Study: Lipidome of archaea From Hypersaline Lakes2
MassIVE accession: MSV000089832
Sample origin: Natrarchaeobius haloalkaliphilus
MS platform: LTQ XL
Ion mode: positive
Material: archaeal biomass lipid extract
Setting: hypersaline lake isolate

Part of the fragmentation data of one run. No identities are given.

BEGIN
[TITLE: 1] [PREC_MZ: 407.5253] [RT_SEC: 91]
m/z,intensidade
360.369,100
361.381,22
END

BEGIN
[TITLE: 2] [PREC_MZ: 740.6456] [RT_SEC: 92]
m/z,intensidade
310.365,6
356.279,11
373.328,6
384.267,17
385.289,3
721.601,11
722.950,12
723.684,100
724.689,10
END

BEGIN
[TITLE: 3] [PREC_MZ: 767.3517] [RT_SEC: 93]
m/z,intensidade
383.817,21
384.421,100
406.371,3
751.473,5
END

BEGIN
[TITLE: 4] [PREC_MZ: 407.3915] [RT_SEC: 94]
m/z,intensidade
360.393,100
361.390,23
362.408,3
END

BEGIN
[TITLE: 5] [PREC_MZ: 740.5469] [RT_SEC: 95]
m/z,intensidade
310.305,4
356.243,8
384.233,22
385.315,2
721.605,10
723.068,22
723.706,100
724.649,4
END

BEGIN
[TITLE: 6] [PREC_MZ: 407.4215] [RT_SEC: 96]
m/z,intensidade
360.397,100
361.435,24
362.432,2
END

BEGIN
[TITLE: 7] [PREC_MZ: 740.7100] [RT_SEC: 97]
m/z,intensidade
356.226,10
373.336,4
374.419,2
384.343,19
385.333,2
721.693,6
723.619,100
724.650,13
END

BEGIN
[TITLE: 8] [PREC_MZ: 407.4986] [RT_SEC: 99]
m/z,intensidade
360.393,100
361.480,25
362.466,3
END

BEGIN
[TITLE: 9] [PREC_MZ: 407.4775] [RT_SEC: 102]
m/z,intensidade
360.443,100
362.411,3
END

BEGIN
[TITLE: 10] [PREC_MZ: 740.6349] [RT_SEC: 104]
m/z,intensidade
338.398,6
356.252,10
373.352,5
383.725,2
384.395,15
385.415,2
721.651,9
723.554,100
724.788,11
END

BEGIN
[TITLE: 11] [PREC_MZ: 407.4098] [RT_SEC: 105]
m/z,intensidade
360.381,100
361.424,24
END

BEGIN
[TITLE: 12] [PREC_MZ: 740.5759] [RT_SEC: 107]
m/z,intensidade
356.151,11
373.305,6
384.291,21
385.411,4
720.970,3
721.610,8
723.626,100
724.662,6
END

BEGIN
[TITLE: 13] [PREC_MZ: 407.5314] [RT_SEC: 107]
m/z,intensidade
360.388,100
361.424,24
END

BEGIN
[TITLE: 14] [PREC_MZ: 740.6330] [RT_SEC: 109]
m/z,intensidade
356.306,10
357.353,2
373.309,6
384.373,17
721.658,8
722.884,11
723.657,100
724.753,10
END

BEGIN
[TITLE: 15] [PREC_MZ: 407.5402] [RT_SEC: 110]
m/z,intensidade
360.445,100
361.453,23
362.510,3
END

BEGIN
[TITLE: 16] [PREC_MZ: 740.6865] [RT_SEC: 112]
m/z,intensidade
356.205,9
373.260,5
384.304,18
385.378,2
721.405,8
723.540,100
724.658,11
END

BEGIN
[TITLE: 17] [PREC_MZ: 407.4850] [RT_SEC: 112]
m/z,intensidade
360.367,100
361.413,23
362.440,4
END

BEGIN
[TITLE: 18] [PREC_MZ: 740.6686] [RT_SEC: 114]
m/z,intensidade
356.273,12
357.341,2
373.356,6
384.314,22
385.312,2
721.622,9
723.013,10
723.672,100
724.701,13
END

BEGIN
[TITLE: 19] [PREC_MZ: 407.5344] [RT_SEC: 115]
m/z,intensidade
360.412,100
361.411,26
362.502,2
END

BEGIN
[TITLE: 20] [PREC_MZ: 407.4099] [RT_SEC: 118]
m/z,intensidade
211.141,4
239.206,6
262.862,4
345.247,3
347.375,6
349.395,3
362.446,100
363.397,3
380.298,5
389.894,3
390.699,8
405.458,5
END

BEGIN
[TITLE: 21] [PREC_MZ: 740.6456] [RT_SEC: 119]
m/z,intensidade
310.359,7
356.297,14
357.358,2
373.394,5
384.348,27
385.347,4
467.568,3
721.526,8
722.998,17
723.716,100
724.688,8
END

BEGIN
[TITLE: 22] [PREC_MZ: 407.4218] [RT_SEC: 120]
m/z,intensidade
360.338,100
361.371,25
362.447,3
END

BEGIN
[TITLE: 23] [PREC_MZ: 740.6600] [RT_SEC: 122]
m/z,intensidade
356.295,13
357.329,3
373.331,4
384.334,21
385.309,5
721.130,3
721.955,6
723.533,100
724.647,11
END

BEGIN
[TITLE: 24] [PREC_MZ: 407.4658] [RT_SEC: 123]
m/z,intensidade
360.391,100
361.400,26
362.333,3
END

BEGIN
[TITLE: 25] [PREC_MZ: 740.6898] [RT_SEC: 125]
m/z,intensidade
310.367,5
356.148,10
373.342,5
384.329,24
385.310,3
721.682,8
723.005,22
723.725,100
724.774,12
END

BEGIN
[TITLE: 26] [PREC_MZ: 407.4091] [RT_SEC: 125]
m/z,intensidade
360.435,100
362.430,3
END

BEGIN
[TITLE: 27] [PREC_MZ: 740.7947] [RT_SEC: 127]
m/z,intensidade
356.331,8
357.399,3
373.329,5
384.272,20
385.409,3
721.569,8
723.596,100
724.724,19
END

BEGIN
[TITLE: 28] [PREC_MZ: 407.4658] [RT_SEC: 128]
m/z,intensidade
360.434,100
361.476,23
362.531,3
END

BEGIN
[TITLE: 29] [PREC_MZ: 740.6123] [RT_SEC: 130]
m/z,intensidade
338.420,7
356.229,10
373.347,6
384.305,24
385.372,2
467.468,2
721.785,8
723.568,100
724.690,8
END

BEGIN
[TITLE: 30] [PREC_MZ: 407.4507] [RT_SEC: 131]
m/z,intensidade
360.379,100
361.524,22
362.510,3
END

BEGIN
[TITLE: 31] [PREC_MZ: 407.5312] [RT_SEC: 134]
m/z,intensidade
360.385,100
361.392,23
362.511,4
END

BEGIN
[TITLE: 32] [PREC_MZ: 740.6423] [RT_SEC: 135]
m/z,intensidade
356.247,12
373.275,7
384.304,20
385.360,4
721.753,10
723.503,100
724.694,12
END

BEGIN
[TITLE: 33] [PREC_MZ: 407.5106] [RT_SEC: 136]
m/z,intensidade
317.288,34
346.236,51
364.771,39
371.345,29
378.391,59
388.821,100
END

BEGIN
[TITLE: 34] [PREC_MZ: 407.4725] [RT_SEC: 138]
m/z,intensidade
360.396,100
361.421,23
362.492,4
END

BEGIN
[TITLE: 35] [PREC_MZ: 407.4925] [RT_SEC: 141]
m/z,intensidade
360.432,100
361.428,23
362.413,3
END

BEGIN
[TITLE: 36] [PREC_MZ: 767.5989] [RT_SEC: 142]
m/z,intensidade
321.376,2
338.394,59
383.730,11
384.371,100
751.839,5
END

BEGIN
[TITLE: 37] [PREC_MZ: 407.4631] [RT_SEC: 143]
m/z,intensidade
360.406,100
END

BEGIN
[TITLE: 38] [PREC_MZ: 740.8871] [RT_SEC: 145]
m/z,intensidade
338.363,12
356.236,13
357.354,3
373.436,4
374.412,2
384.265,23
385.366,5
467.471,2
721.065,4
721.757,5
723.578,100
724.668,21
END

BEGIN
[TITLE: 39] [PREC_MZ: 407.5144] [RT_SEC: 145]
m/z,intensidade
360.430,100
361.451,21
362.582,3
END

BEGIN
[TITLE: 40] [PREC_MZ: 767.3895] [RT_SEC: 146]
m/z,intensidade
338.398,61
383.704,11
384.392,100
495.574,3
523.661,2
751.624,3
END
